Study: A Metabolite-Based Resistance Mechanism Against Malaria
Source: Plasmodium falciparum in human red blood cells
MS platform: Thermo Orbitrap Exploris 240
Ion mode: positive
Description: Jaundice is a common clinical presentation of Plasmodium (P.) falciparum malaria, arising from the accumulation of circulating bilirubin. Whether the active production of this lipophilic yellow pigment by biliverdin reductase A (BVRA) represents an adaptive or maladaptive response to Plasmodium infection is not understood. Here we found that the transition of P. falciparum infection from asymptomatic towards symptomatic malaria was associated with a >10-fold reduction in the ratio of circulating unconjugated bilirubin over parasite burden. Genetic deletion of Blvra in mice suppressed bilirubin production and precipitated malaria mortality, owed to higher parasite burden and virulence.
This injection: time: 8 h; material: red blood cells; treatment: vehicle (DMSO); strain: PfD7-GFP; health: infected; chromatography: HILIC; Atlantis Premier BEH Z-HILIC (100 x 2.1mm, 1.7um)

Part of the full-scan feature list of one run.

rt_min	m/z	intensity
12.95	298.0964	1.6e5
12.97	314.0913	2.2e5
12.97	375.3211	1.9e5
12.98	614.3462	2.3e5
13.00	260.0526	1.1e5
13.00	430.8611	7.7e4
13.01	142.0261	3.9e5
13.01	461.2712	2.2e5
13.01	495.1008	1.9e5
13.01	344.0652	1.2e5
13.01	799.3691	6.5e4
13.03	890.8228	2.7e5
13.03	896.5858	1.3e5
13.03	797.4731	1.1e5
13.03	799.3158	7.9e4
13.03	796.1034	7.7e4
13.05	70.0650	5.5e5
13.05	194.1172	4.3e5
13.05	841.1662	3.1e5
13.05	757.1996	1.5e5
13.05	757.4521	1.2e5
13.05	166.0859	7.5e4
13.05	125.0707	7.1e4
13.06	890.7052	4.4e5
13.06	797.0003	4.1e5
13.06	797.0529	3.2e5
13.06	890.5278	2.0e5
13.06	890.4683	1.6e5
13.06	615.0147	1.4e5
13.06	852.3053	1.3e5
13.06	843.7204	1.2e5
13.06	896.4094	1.1e5
13.06	846.7760	1.0e5
13.06	213.0744	1.0e5
13.06	647.2300	7.9e4
13.06	850.2249	7.6e4
13.08	116.0704	4.7e5
13.08	129.1132	3.3e5
13.08	567.1652	1.1e5
13.09	158.0921	4.4e5
13.09	180.1353	3.8e5
13.09	890.9408	3.4e5
13.09	157.1081	2.5e5
13.09	796.8425	2.0e5
13.09	896.4680	1.9e5
13.09	841.0547	1.5e5
13.09	355.2502	1.2e5
13.09	796.7896	1.0e5
13.09	857.4674	9.6e4
13.09	426.9916	9.5e4
13.09	857.1665	9.3e4
13.09	449.1550	8.6e4
13.09	730.6919	8.0e4
13.09	246.1808	7.6e4
13.09	524.9682	7.4e4
13.11	130.0972	4.8e5
13.11	197.1005	3.5e5
13.11	112.0867	2.9e5
13.11	841.1104	2.8e5
13.11	295.0772	2.8e5
13.11	796.9473	2.6e5
13.11	447.2067	1.9e5
13.11	896.5269	1.7e5
13.11	74.0949	1.3e5
13.11	757.3508	1.1e5
13.11	182.1358	1.1e5
13.11	857.2672	1.0e5
13.11	329.0148	1.0e5
13.11	852.1379	9.0e4
13.11	838.2176	8.8e4
13.11	261.1304	7.3e4
13.12	797.1584	3.2e5
13.12	797.3689	1.7e5
13.12	796.8942	1.6e5
13.12	779.7912	1.2e5
13.12	779.6084	1.1e5
13.12	375.2231	1.1e5
13.12	896.7001	8.5e4
13.12	523.1652	7.6e4
13.12	857.3679	7.5e4
13.12	547.1317	7.2e4
13.12	188.1152	6.6e4
13.12	227.1135	6.4e4
13.14	145.1081	1.0e5
13.14	797.5273	9.2e4
13.14	843.7776	9.1e4
13.14	393.3384	6.6e4
13.14	779.5168	6.6e4
13.15	127.0976	4.0e5
13.15	846.6648	9.3e4
13.15	188.1753	8.9e4
13.17	797.2111	1.8e5
13.17	97.0758	8.5e4
13.17	190.9569	8.3e4
13.17	841.7219	7.6e4
13.17	843.8330	7.0e4
13.19	273.1382	7.4e4
13.20	188.9573	9.2e4
13.20	846.7205	8.0e4
13.20	391.8835	7.6e4
